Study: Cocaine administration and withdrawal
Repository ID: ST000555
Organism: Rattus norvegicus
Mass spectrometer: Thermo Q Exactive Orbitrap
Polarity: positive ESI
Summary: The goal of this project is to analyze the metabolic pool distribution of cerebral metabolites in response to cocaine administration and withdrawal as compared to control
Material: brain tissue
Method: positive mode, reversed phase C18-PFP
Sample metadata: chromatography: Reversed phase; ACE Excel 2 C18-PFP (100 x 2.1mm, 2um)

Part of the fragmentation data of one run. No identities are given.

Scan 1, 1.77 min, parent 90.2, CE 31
61.5;9 62.2;28 72.1;100 73.2;13

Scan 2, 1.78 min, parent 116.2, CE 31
70.1;100 84.1;19 98.1;3

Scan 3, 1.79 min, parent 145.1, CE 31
85.1;100 86.1;6 99.2;3 103.2;4 127.1;49

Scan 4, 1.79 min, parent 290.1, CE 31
171.1;3 272.1;100

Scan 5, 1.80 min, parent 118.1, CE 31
72.1;100

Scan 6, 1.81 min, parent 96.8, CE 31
55.1;51 67.2;16 68.4;8 69.2;100 79.2;55 97.0;13

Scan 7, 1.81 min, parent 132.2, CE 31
86.2;100

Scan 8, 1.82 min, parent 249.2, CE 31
72.2;4 81.1;15 85.2;22 95.1;19 109.1;5 113.2;25 121.2;7 122.1;16 137.1;100 138.2;12 148.2;4 153.2;4 176.2;5 178.2;43 179.2;10 193.1;4 221.2;18 230.2;4 249.2;26

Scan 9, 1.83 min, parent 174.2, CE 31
127.2;23 128.2;100 129.1;6 157.2;4

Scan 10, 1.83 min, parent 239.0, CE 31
193.1;100 221.1;13 222.0;22

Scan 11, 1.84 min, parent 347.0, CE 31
128.2;4 174.1;100

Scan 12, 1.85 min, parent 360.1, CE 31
124.1;3 180.2;3 198.1;100
